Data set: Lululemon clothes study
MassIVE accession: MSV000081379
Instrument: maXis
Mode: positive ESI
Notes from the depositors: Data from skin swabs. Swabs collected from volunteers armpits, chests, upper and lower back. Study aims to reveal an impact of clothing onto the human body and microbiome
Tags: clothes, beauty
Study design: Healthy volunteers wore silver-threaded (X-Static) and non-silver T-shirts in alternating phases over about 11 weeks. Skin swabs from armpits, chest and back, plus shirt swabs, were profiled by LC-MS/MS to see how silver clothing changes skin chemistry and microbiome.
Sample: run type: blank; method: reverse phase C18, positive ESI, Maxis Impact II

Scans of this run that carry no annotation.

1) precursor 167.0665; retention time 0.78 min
<mass_to_charge>89.0158 134.0114 143.9980 144.0481 162.0043 162.9639 163.0910 167.0682</mass_to_charge>
<intensity>8.93 15.71 7.14 8.57 7.50 3.57 5.36 100.00</intensity>

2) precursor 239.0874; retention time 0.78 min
<mass_to_charge>97.0232 127.0768 131.9744 138.0271 163.1088 176.8646 176.9891 181.0471 181.0658 186.0871 193.0679 205.0358 214.9509 231.0792 239.0892</mass_to_charge>
<intensity>9.30 18.02 10.47 17.44 22.67 3.49 13.37 13.37 18.02 22.09 17.44 17.44 23.25 13.95 100.00</intensity>

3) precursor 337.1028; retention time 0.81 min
<mass_to_charge>157.1240 173.0790 185.0452 191.0750 191.1053 201.0062 215.0878 218.0478 235.0829 235.9173 258.0674 264.8715 270.1873 279.0114 307.0633 311.0087 316.8979 324.0780</mass_to_charge>
<intensity>51.44 68.57 62.86 54.27 57.15 68.57 45.73 59.98 54.27 77.11 59.98 54.27 59.98 68.57 65.69 62.86 48.56 100.00</intensity>

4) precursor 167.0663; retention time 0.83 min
<mass_to_charge>91.0547 102.9609 120.0818 130.9652 131.0381 139.0116 148.9819 150.1100 167.0677</mass_to_charge>
<intensity>19.17 22.50 24.17 20.84 25.00 25.00 22.50 20.84 100.00</intensity>

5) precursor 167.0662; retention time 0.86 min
<mass_to_charge>84.9596 93.0302 109.0291 114.0449 121.0615 125.1001 138.0342 167.0665</mass_to_charge>
<intensity>22.46 15.94 26.10 24.63 18.84 26.10 19.57 100.00</intensity>

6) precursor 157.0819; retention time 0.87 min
<mass_to_charge>99.0503 117.0914 125.0244 137.0207 141.0525 142.1259 157.0849</mass_to_charge>
<intensity>30.57 35.18 25.00 19.45 19.45 18.52 100.00</intensity>

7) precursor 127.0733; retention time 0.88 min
<mass_to_charge>81.0715 85.0661 99.0788 118.9085 127.0740</mass_to_charge>
<intensity>22.73 14.77 37.50 15.91 100.00</intensity>

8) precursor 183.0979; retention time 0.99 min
<mass_to_charge>93.0705 97.9710 101.0922 107.0482 108.0829 114.9570 121.0658 125.0622 139.0397 141.9627 155.0666 159.9693 160.9845 165.0527 165.0867 166.0875 177.9787 183.1001</mass_to_charge>
<intensity>28.44 21.11 21.11 22.94 32.10 21.11 22.94 20.18 37.62 24.77 22.94 27.51 30.27 21.11 22.02 31.20 17.43 100.00</intensity>

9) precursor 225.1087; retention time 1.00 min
<mass_to_charge>95.0852 97.1017 99.0403 113.9641 137.0998 179.0537 184.0661 188.1139 196.0736 197.0453 201.9677 206.0837 206.1180 206.9824 207.0683 208.0812 209.0792 225.1101</mass_to_charge>
<intensity>11.64 16.41 16.93 12.17 11.64 16.41 9.00 15.34 15.34 16.41 13.76 12.70 14.28 12.70 9.00 11.11 8.47 100.00</intensity>

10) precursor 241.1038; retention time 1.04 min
<mass_to_charge>97.0646 123.0395 130.0826 139.1151 176.8649 177.0265 211.0683 223.1329 225.0707 225.1574 241.1042</mass_to_charge>
<intensity>24.55 20.00 23.63 14.55 27.27 27.27 22.73 15.45 7.28 33.64 100.00</intensity>

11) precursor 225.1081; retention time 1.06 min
<mass_to_charge>144.0172 149.0992 167.0699 173.1292 183.1029 183.1514 183.1865 185.0212 191.1030 207.0627 207.1342 208.0755 209.0822 209.1138 209.1542 225.1117</mass_to_charge>
<intensity>17.60 21.13 15.49 11.97 23.24 15.49 4.23 21.83 19.71 17.60 16.20 26.76 14.78 24.65 14.09 100.00</intensity>

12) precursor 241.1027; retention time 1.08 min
<mass_to_charge>100.0774 105.0342 127.0766 134.9906 155.1061 163.0807 169.0808 177.0260 179.1068 181.0791 183.0622 184.0929 207.0648 207.1458 222.1101 224.0971 233.0326 241.1045</mass_to_charge>
<intensity>8.19 8.62 15.94 21.12 9.91 9.48 11.64 10.78 8.19 9.05 12.50 11.21 6.46 13.79 8.19 8.62 8.19 100.00</intensity>

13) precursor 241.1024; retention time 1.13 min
<mass_to_charge>123.1144 129.0442 141.0831 142.0807 165.0894 175.0235 181.1543 182.0883 201.0405 207.1142 207.1371 215.0532 218.0394 219.1346 223.0611 225.0494 239.0849 241.1042</mass_to_charge>
<intensity>12.50 12.50 14.67 21.74 19.02 17.40 15.22 16.85 17.93 16.85 15.76 13.05 13.05 15.22 15.22 13.05 16.31 100.00</intensity>

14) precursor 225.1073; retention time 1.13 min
<mass_to_charge>119.1561 125.0644 131.9721 135.9318 159.9451 159.9678 166.9617 171.0261 185.1620 197.0676 207.1409 209.0821 209.1512 223.0968 225.1083</mass_to_charge>
<intensity>5.08 24.57 21.19 18.64 18.64 13.56 16.94 22.03 15.26 21.19 26.27 27.12 26.27 18.64 100.00</intensity>

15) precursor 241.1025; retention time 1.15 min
<mass_to_charge>117.9311 122.0649 125.0912 163.1115 168.9749 177.0926 181.0794 183.0571 183.1029 197.0789 217.0584 222.1134 223.0939 223.1148 224.0915 225.0435 225.1541</mass_to_charge>
<intensity>32.50 77.51 77.51 47.51 70.01 85.00 77.51 40.02 45.03 75.02 87.53 85.00 50.00 47.51 100.00 77.51 82.52</intensity>

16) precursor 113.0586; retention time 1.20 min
<mass_to_charge>113.0413 113.0599 113.0815</mass_to_charge>
<intensity>15.93 100.00 24.78</intensity>

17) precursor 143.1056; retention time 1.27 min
<mass_to_charge>84.9668 85.0623 97.1002 107.0851 125.0978 126.0214 143.1042</mass_to_charge>
<intensity>15.19 17.80 23.56 35.08 92.14 4.71 100.00</intensity>

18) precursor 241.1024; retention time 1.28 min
<mass_to_charge>181.1138 183.0961 186.0950 194.1567 197.0757 207.0135 207.1368 209.1163 221.0073 223.0935 224.1268 225.1443 231.1061 236.8971 241.1052</mass_to_charge>
<intensity>17.32 15.75 17.32 19.69 13.39 14.97 23.62 18.12 22.84 14.97 18.90 14.17 16.54 15.75 100.00</intensity>

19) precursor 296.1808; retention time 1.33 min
<mass_to_charge>127.0410 143.1057 149.0603 154.0838 164.8865 183.0983 183.1310 184.1026 185.1052 187.0067 200.0760 218.1277 224.1244 276.3374 281.9471 288.1030</mass_to_charge>
<intensity>13.92 13.92 10.31 5.15 13.92 100.00 11.85 18.55 22.17 6.70 10.83 11.34 7.21 6.19 11.34 15.98</intensity>

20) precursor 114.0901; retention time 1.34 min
<mass_to_charge>97.0860 114.0908</mass_to_charge>
<intensity>4.67 100.00</intensity>

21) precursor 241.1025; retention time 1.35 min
<mass_to_charge>95.0754 114.0917 121.9570 149.0869 152.9535 157.0219 165.0910 171.0807 183.1000 205.0871 211.0591 215.0618 223.0878 223.1711 225.1146 237.0967 239.1279 241.1043</mass_to_charge>
<intensity>19.10 21.66 19.75 15.28 19.75 14.01 15.28 17.20 42.04 27.39 14.65 16.56 14.65 21.66 22.29 20.39 22.29 100.00</intensity>

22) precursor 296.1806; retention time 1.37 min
<mass_to_charge>114.0918 123.0438 155.1411 166.0880 183.0582 183.0987 183.1514 184.1045 185.1106 196.0124 215.0562 231.0551 233.9916 237.1092 241.1124 277.1822 277.2153 279.1019</mass_to_charge>
<intensity>4.37 7.92 5.47 7.65 7.10 100.00 12.02 15.58 7.10 7.38 8.47 5.19 7.38 7.92 4.92 4.92 5.74 6.29</intensity>

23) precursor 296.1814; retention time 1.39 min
<mass_to_charge>106.0349 136.0921 143.1034 165.0886 167.1085 183.1008 183.8961 184.1012 184.1635 217.0761 218.1160 234.9065 242.0751 261.1581 271.1021 277.0563 278.9456</mass_to_charge>
<intensity>9.16 5.49 8.79 17.94 12.82 100.00 4.39 38.45 7.32 16.48 6.59 12.82 8.79 8.06 13.92 9.16 12.82</intensity>

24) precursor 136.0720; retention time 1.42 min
<mass_to_charge>107.0503 136.0731</mass_to_charge>
<intensity>14.72 100.00</intensity>

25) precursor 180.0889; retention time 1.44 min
<mass_to_charge>116.9729 122.0628 143.1105 144.0866 144.1105 151.0754 155.0147 171.0601 171.0831 180.0875 180.0928</mass_to_charge>
<intensity>35.55 46.66 77.78 95.56 39.99 53.32 64.45 64.45 75.54 66.65 100.00</intensity>

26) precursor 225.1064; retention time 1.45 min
<mass_to_charge>95.0522 114.0918 123.0770 177.0264 183.0911 199.0661 207.0685 207.1439 209.1571 225.1100</mass_to_charge>
<intensity>17.57 12.84 16.21 20.95 19.59 10.14 22.30 21.62 10.14 100.00</intensity>

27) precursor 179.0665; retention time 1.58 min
<mass_to_charge>103.0761 121.0658 125.1000 137.0789 142.0997 146.0509 157.9742 160.0434 171.0808 173.0636</mass_to_charge>
<intensity>67.99 66.00 56.02 50.00 64.02 59.99 42.00 100.00 23.99 43.98</intensity>

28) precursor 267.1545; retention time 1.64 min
<mass_to_charge>181.0980 183.1001 191.1744 203.1098 209.1151 225.0822 241.0720 245.9697 249.1469 251.0870 263.0244 267.1565</mass_to_charge>
<intensity>17.61 19.32 9.09 7.39 12.50 13.07 13.64 9.09 15.91 10.23 9.09 100.00</intensity>

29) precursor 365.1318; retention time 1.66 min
<mass_to_charge>179.0673 181.0836 183.1139 205.1359 207.0801 209.1198 231.9492 251.1316 255.0252 265.8845 268.0809 281.1086 344.0673 363.0885 365.1358</mass_to_charge>
<intensity>20.87 17.40 22.61 23.47 19.13 22.61 26.10 13.92 17.40 31.30 23.47 22.61 23.47 17.40 100.00</intensity>

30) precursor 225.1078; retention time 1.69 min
<mass_to_charge>95.0482 97.9749 121.1052 123.0923 127.0588 133.0977 133.9907 139.0326 147.0803 159.9677 197.0843 207.0338 207.1018 207.1342 209.0359 209.1194 209.1511 225.1084</mass_to_charge>
<intensity>11.87 12.71 12.29 16.10 12.29 9.32 13.56 11.87 11.02 5.08 14.83 8.47 18.64 24.57 10.17 6.35 11.44 100.00</intensity>

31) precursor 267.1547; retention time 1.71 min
<mass_to_charge>109.0353 134.9791 171.1016 181.0604 185.0075 195.0153 209.1655 215.0589 226.2249 228.0016 244.0681 245.0086 249.9774 250.1538 267.1540</mass_to_charge>
<intensity>19.85 4.58 12.98 18.32 25.20 20.61 21.37 25.95 17.55 19.08 15.27 35.89 16.80 15.27 100.00</intensity>

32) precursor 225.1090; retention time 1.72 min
<mass_to_charge>97.0664 141.1280 149.9464 154.0243 162.1032 165.0552 169.0395 169.0835 183.1001 189.1312 198.0668 205.0415 206.0722 208.1558 212.0440 225.1090</mass_to_charge>
<intensity>16.66 6.32 10.92 20.12 13.22 13.22 14.37 11.49 24.13 15.52 13.79 7.47 14.37 17.81 17.81 100.00</intensity>

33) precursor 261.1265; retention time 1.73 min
<mass_to_charge>113.0962 114.0640 143.0698 144.9842 147.1117 160.0584 170.9948 177.0103 186.0735 205.0814 213.0834 214.1429 217.9746 226.1291 227.1664 233.0754 243.0891 243.1201</mass_to_charge>
<intensity>68.58 74.28 54.29 68.58 45.71 71.40 45.71 100.00 62.83 62.83 51.41 77.16 82.85 68.58 51.41 60.01 60.01 48.56</intensity>

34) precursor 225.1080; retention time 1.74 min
<mass_to_charge>95.0387 105.0406 121.0638 149.0628 152.0389 155.1487 170.9534 182.9899 183.1407 186.0657 188.1277 195.0629 203.0363 207.0027 207.0618 207.1001 209.0823 225.1111</mass_to_charge>
<intensity>18.88 20.28 20.98 14.69 25.17 18.88 15.38 16.09 18.18 27.27 16.78 19.58 16.09 15.38 25.88 19.58 25.17 100.00</intensity>

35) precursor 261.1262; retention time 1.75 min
<mass_to_charge>148.9923 160.0562 169.0423 177.0503 182.0993 194.0490 197.0511 198.9650 208.0641 216.0943 216.1529 232.9936 235.0439 245.0152 245.0620 258.0169</mass_to_charge>
<intensity>65.64 59.36 62.52 62.52 56.24 100.00 65.64 50.00 56.24 81.24 56.24 84.40 59.36 59.36 100.00 50.00</intensity>

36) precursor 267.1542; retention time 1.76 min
<mass_to_charge>95.1066 99.0860 107.1183 113.0222 120.0797 133.9678 165.0912 185.1161 203.0562 220.1295 226.1085 231.1491 237.0449 245.0121 249.0781 249.1472 257.9753 267.1562</mass_to_charge>
<intensity>11.93 22.94 15.60 21.11 16.52 12.84 20.18 21.11 12.84 22.02 17.43 31.20 24.77 20.18 24.77 23.85 22.94 100.00</intensity>

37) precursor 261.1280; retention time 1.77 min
<mass_to_charge>97.0647 113.0596 114.0622 127.0435 130.9154 175.1505 177.1274 217.0795 221.1386 224.0980 229.0772 243.1551 244.0503 245.0905 246.0204 259.0741 261.1301</mass_to_charge>
<intensity>11.74 14.28 13.77 14.79 3.06 15.82 13.27 12.76 4.59 13.27 11.74 7.14 8.16 8.16 13.27 9.69 100.00</intensity>

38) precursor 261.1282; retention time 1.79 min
<mass_to_charge>103.9537 107.0856 115.0962 177.0321 185.0488 188.0052 195.1022 217.0766 221.0824 225.1475 229.0592 233.0641 235.0972 238.9164 240.9987 245.0469 245.1249 261.1310</mass_to_charge>
<intensity>9.22 7.75 8.49 9.59 10.33 8.12 10.70 9.59 11.81 11.44 11.44 9.59 12.18 12.18 11.81 10.33 10.70 100.00</intensity>

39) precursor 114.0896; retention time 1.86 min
<mass_to_charge>96.0781 114.0906</mass_to_charge>
<intensity>19.04 100.00</intensity>

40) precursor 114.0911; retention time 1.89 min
<mass_to_charge>97.0626 114.0922</mass_to_charge>
<intensity>17.33 100.00</intensity>

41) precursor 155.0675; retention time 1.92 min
<mass_to_charge>93.0686 109.0832 113.9641 136.0526 136.0758 137.0975 155.0695</mass_to_charge>
<intensity>31.54 19.82 30.64 27.03 26.12 23.43 100.00</intensity>

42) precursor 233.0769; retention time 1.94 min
<mass_to_charge>152.9930 155.0691 155.1088 163.1114 185.0645 201.0518 207.0483 209.0936 215.0759 215.9800 216.0531 217.0319 217.1111 218.1100 233.0800</mass_to_charge>
<intensity>15.83 20.86 20.14 19.42 14.39 23.02 18.70 25.17 17.26 13.67 11.51 18.70 18.70 20.86 100.00</intensity>

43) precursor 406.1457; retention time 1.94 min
<mass_to_charge>104.0753 123.0460 127.0319 150.0685 181.0499 205.0844 209.0821 223.0929 225.1134 231.0974 239.0771 251.0335 273.0926 303.0867 303.1453 328.9293 331.0383 373.0944</mass_to_charge>
<intensity>34.79 25.22 26.95 25.22 44.34 33.03 23.47 41.75 43.48 26.95 24.35 26.10 23.47 100.00 32.18 37.40 24.35 26.95</intensity>

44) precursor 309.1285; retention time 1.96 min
<mass_to_charge>101.0581 143.0865 148.0480 153.0053 163.0605 195.0932 198.0529 208.1041 214.0526 216.7708 225.0553 240.0682 255.1202 259.0701 261.0645 262.0822 283.0346 309.1313</mass_to_charge>
<intensity>5.49 11.56 7.51 10.11 8.09 4.91 6.65 10.41 6.36 6.93 8.09 9.54 7.23 7.51 5.78 6.07 6.65 100.00</intensity>

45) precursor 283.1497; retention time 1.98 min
<mass_to_charge>139.0349 157.0442 165.0883 167.0439 183.0595 183.1026 189.0352 199.0601 205.0157 205.1240 219.0784 239.1493 245.0708 246.1351 252.0344 266.1404 281.1358 283.1509</mass_to_charge>
<intensity>13.83 12.45 12.90 11.06 12.90 13.83 18.43 13.37 14.75 13.83 17.05 12.45 15.21 13.37 15.21 16.59 15.67 100.00</intensity>

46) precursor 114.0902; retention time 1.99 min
<mass_to_charge>96.0799 114.0912</mass_to_charge>
<intensity>25.37 100.00</intensity>

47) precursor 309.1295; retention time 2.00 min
<mass_to_charge>117.0935 176.0368 183.0437 184.0987 201.1253 221.0434 224.1035 230.0845 244.0653 247.0894 251.0557 257.0739 275.0908 285.0251 290.1856 301.0807 307.2211 309.1305</mass_to_charge>
<intensity>7.79 7.01 5.71 6.75 7.79 5.45 9.35 9.09 8.57 7.01 7.01 6.23 7.79 5.98 5.19 8.83 5.98 100.00</intensity>

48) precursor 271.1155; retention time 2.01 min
<mass_to_charge>85.0312 137.0510 139.0355 169.0837 186.0086 195.0489 197.0119 203.0192 203.1043 213.1243 214.0470 217.0819 228.1132 229.0917 240.0406 249.0529 252.9589 271.1195</mass_to_charge>
<intensity>15.95 10.12 10.89 11.29 12.84 13.23 19.85 11.29 14.01 10.50 15.17 10.50 22.18 12.84 16.35 13.23 11.29 100.00</intensity>

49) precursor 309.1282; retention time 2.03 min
<mass_to_charge>99.0802 101.0604 128.0421 131.0909 139.0401 140.0422 175.0266 197.1185 205.1219 233.1217 242.1035 282.3490 291.2048 293.0156 299.1183 307.1205 307.2077 309.1302</mass_to_charge>
<intensity>9.12 32.13 9.49 8.03 6.93 7.30 9.85 8.03 13.87 8.39 9.49 10.95 8.39 8.39 8.76 8.76 11.32 100.00</intensity>

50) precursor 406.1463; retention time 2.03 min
<mass_to_charge>104.0716 151.0390 163.0381 165.0582 173.0797 181.0490 185.0975 205.1048 238.8731 243.0619 268.0715 303.0882 304.0905 305.0939 344.9659 353.0652 355.1075 384.0881</mass_to_charge>
<intensity>20.23 21.37 11.83 12.60 10.69 18.70 9.92 15.27 11.45 10.30 11.45 100.00 33.59 10.30 11.07 10.69 11.07 13.35</intensity>

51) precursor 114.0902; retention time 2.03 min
<mass_to_charge>113.0584 114.0906</mass_to_charge>
<intensity>15.00 100.00</intensity>

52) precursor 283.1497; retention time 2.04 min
<mass_to_charge>98.9693 138.9908 149.0144 160.0010 165.0506 179.0329 183.1006 210.8833 212.0359 213.1015 225.0141 225.0858 250.1105 251.0720 263.9045 274.0947 279.1657 283.1529</mass_to_charge>
<intensity>10.17 9.75 11.87 10.17 12.29 12.71 13.98 14.83 9.75 13.13 13.13 11.02 9.75 13.56 11.87 16.94 9.75 100.00</intensity>

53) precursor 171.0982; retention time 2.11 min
<mass_to_charge>97.0881 113.9663 114.0918 127.0657 127.1106 135.9389 141.0501 150.0564 153.0178 154.9924 171.1010</mass_to_charge>
<intensity>12.24 19.73 19.04 12.93 17.69 17.00 4.08 22.45 14.28 15.65 100.00</intensity>

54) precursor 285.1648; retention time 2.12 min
<mass_to_charge>113.0613 149.0921 163.1169 175.0265 185.0893 221.0881 225.1067 233.1247 252.1333 253.0822 263.0962 267.1234 267.1588 269.0701 280.0747 283.0976 283.2834 285.1674</mass_to_charge>
<intensity>48.41 18.62 19.68 13.83 12.77 14.89 13.29 14.89 14.89 13.29 13.29 15.43 26.07 13.83 14.37 13.83 14.37 100.00</intensity>

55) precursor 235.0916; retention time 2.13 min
<mass_to_charge>93.0765 128.1029 131.0726 145.0422 151.0756 158.9949 162.0098 163.1042 171.0369 181.0610 188.9948 198.0506 199.0861 202.1069 217.1645 219.1381 222.0961 235.0934</mass_to_charge>
<intensity>21.48 11.85 22.96 24.44 19.26 19.26 22.96 21.48 32.59 20.74 19.26 30.37 11.85 11.85 19.26 16.30 31.86 100.00</intensity>

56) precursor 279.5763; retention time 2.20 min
<mass_to_charge>164.9867 167.0158 175.1158 196.0291 197.0817 202.0584 203.0220 204.0419 221.1025 223.1041 233.0878 236.0524 241.0567 259.0648 259.0959 268.0708 269.0704 277.0784</mass_to_charge>
<intensity>19.76 21.56 22.16 20.96 20.36 29.93 22.16 21.56 19.76 22.16 22.16 26.34 20.96 58.69 22.75 100.00 42.50 58.69</intensity>

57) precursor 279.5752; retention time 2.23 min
<mass_to_charge>124.9906 127.0325 137.0529 139.1146 153.0592 167.0771 170.0894 185.0749 194.0817 197.0700 201.0739 218.0742 227.0910 245.0456 259.0645 259.0856 268.0686 277.0750</mass_to_charge>
<intensity>40.16 32.47 43.58 35.03 26.49 31.62 37.60 36.74 30.76 34.18 32.47 30.76 27.34 30.76 30.76 45.29 100.00 28.20</intensity>

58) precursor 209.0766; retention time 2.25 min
<mass_to_charge>93.0685 99.0421 123.0546 124.0894 149.0573 149.0940 162.1283 163.0755 164.1148 167.1030 173.0816 178.0603 179.0356 190.1622 191.1092 193.1245 194.0603 209.0777</mass_to_charge>
<intensity>8.06 6.45 8.39 11.29 22.58 9.03 9.68 8.39 8.39 8.71 10.97 19.68 15.16 9.03 10.32 9.36 13.55 100.00</intensity>

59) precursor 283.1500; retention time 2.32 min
<mass_to_charge>127.1103 160.0810 188.1082 203.1550 209.0847 221.1288 237.0903 239.1246 247.1296 249.0744 252.0438 253.0502 265.0499 265.1453 266.1664 267.0704 281.1446 283.1523</mass_to_charge>
<intensity>13.50 14.50 15.50 18.01 14.50 13.50 15.00 18.51 16.00 14.00 13.50 18.01 18.51 30.00 15.00 14.00 15.00 100.00</intensity>

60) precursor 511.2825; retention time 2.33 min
<mass_to_charge>167.1056 178.0768 185.0757 191.0723 211.0713 214.1194 215.1259 223.0787 225.0431 246.0850 251.1277 252.1289 281.1325 282.1393 284.1587 379.1964 406.0851 427.1185</mass_to_charge>
<intensity>19.54 21.26 17.81 22.41 30.47 18.97 20.69 29.88 21.84 21.84 100.00 33.91 24.13 22.99 20.69 19.54 21.26 19.54</intensity>

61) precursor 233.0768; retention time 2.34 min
<mass_to_charge>116.9856 133.0678 139.0067 139.0818 145.1016 151.0726 158.9793 171.1145 176.0787 187.0063 196.9192 198.1480 213.0777 214.1456 215.1259 222.0863 223.0876 233.0748</mass_to_charge>
<intensity>14.69 17.52 13.56 15.82 17.52 14.12 14.69 17.52 18.08 17.52 15.82 14.12 24.29 14.69 14.12 38.43 21.47 100.00</intensity>

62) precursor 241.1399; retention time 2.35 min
<mass_to_charge>95.0832 112.9501 113.0616 119.0841 123.0835 149.0966 162.9716 179.1070 194.0793 195.0274 207.1400 210.0392 219.1111 222.0718 223.0938 223.1368 225.1403 241.1408</mass_to_charge>
<intensity>12.70 12.70 21.92 12.70 11.54 11.92 11.54 11.92 14.61 11.15 12.30 11.54 17.31 12.70 24.61 21.53 11.54 100.00</intensity>

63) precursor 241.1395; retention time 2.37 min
<mass_to_charge>95.0561 97.0273 107.0854 111.0787 113.0604 113.0943 137.0953 140.0444 152.0831 161.0959 163.0785 167.1047 177.0953 202.0528 207.1351 217.0724 223.1282 241.1431</mass_to_charge>
<intensity>9.70 9.09 9.70 9.09 15.45 10.30 9.39 10.00 10.91 13.33 20.91 11.52 12.73 10.61 9.39 10.30 10.30 100.00</intensity>

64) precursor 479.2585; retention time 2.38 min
<mass_to_charge>127.0410 181.0527 197.1126 234.2569 236.9223 237.1062 241.1371 248.1204 251.1278 252.1304 257.0997 261.0745 273.0238 279.1420 280.1244 281.1319 330.0973 394.1400</mass_to_charge>
<intensity>9.38 10.31 9.38 9.06 11.56 14.38 11.56 10.63 100.00 26.25 8.75 12.19 9.06 11.25 9.69 8.75 9.69 11.56</intensity>

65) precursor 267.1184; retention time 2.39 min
<mass_to_charge>75.0568 112.9587 145.0995 171.0522 193.0764 209.0851 209.1283 210.9841 214.0848 220.1028 231.1369 237.1122 248.1109 248.1391 249.1462 252.0791 252.1138 267.1215</mass_to_charge>
<intensity>7.71 7.41 12.04 12.35 8.33 10.49 11.11 8.33 7.10 11.11 8.33 8.33 8.33 8.03 11.11 7.71 9.26 100.00</intensity>

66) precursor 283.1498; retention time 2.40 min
<mass_to_charge>123.0438 123.1233 139.0341 153.0497 154.9775 163.1072 187.1074 209.1167 217.0643 225.1123 241.0351 249.1440 261.0614 265.1398 267.0155 267.1536 281.1384 283.1530</mass_to_charge>
<intensity>13.10 11.50 10.54 9.58 10.22 11.18 9.27 10.22 10.22 10.22 9.58 17.57 9.27 21.08 12.14 15.98 12.46 100.00</intensity>

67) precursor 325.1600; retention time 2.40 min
<mass_to_charge>127.0410 168.1114 177.0952 181.0913 190.0802 197.1236 225.1063 241.0135 251.0683 255.9991 265.0861 268.0514 305.1337 307.1479 309.0388 314.9200 323.1512 325.1617</mass_to_charge>
<intensity>14.59 19.27 16.15 17.19 14.59 17.19 18.23 15.62 16.15 17.19 17.71 15.10 16.15 17.71 25.51 16.66 22.40 100.00</intensity>

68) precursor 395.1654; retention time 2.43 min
<mass_to_charge>129.0534 151.1170 167.0715 188.9864 193.0734 202.9654 207.1033 209.0823 209.1572 221.0835 223.0939 228.1313 240.0808 249.1315 273.1028 325.1625 348.1500 393.2078</mass_to_charge>
<intensity>13.98 14.84 17.91 13.98 13.10 11.35 12.23 100.00 10.92 13.54 10.92 11.35 11.35 10.92 10.92 12.23 12.66 41.48</intensity>

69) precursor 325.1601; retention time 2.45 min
<mass_to_charge>131.0497 151.0828 155.0693 165.0938 179.1072 181.0555 182.0536 185.0403 193.1015 209.1658 211.1000 233.0880 260.0940 295.1120 307.1436 308.1629 323.1497 325.1635</mass_to_charge>
<intensity>15.43 14.37 16.49 16.49 20.21 12.77 14.37 13.29 13.83 18.62 17.02 15.95 14.89 19.68 14.37 13.29 28.20 100.00</intensity>

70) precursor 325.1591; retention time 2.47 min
<mass_to_charge>133.0518 156.0776 183.1001 188.0592 195.0321 201.0828 203.0616 210.0940 211.0968 228.0889 237.0875 241.1215 247.0610 251.0902 289.1651 292.0746 323.1424 325.1632</mass_to_charge>
<intensity>21.77 22.45 17.69 22.45 19.04 17.69 17.69 19.73 18.37 19.04 19.04 19.73 18.37 21.09 17.00 18.37 27.22 100.00</intensity>

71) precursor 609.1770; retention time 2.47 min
<mass_to_charge>184.0850 187.0964 205.0477 206.0437 244.1055 265.1429 266.0822 278.1310 310.9916 336.1486 339.1431 351.1472 385.1024 421.1515 429.1586 434.1899 495.1940 609.1802</mass_to_charge>
<intensity>18.58 23.50 24.05 18.03 18.58 75.98 19.68 18.58 18.58 19.13 21.86 22.40 18.03 19.13 19.13 21.86 18.58 100.00</intensity>

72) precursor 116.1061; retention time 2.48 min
<mass_to_charge>98.5712 116.1075</mass_to_charge>
<intensity>3.78 100.00</intensity>

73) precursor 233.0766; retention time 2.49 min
<mass_to_charge>96.0897 127.1139 137.1021 159.9979 174.0315 177.0102 179.1042 184.0470 186.1169 187.1290 189.0572 191.0696 193.0512 197.1122 211.0619 220.0627 231.0881 233.0773</mass_to_charge>
<intensity>28.56 24.11 28.56 23.22 24.11 23.22 23.22 34.81 23.22 25.00 25.90 22.33 23.22 24.11 36.60 25.90 33.94 100.00</intensity>

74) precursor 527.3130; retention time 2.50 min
<mass_to_charge>125.0932 182.0505 265.1431 267.1196 267.1546 268.1613 281.1372 282.1362 283.1181 283.1539 284.1536 284.2116 323.1555 420.1260 431.1450 446.1598 453.9460 516.5217</mass_to_charge>
<intensity>16.00 17.00 26.49 25.49 48.51 27.00 55.52 27.49 28.00 100.00 24.50 20.00 17.50 16.50 16.50 18.01 17.00 17.50</intensity>
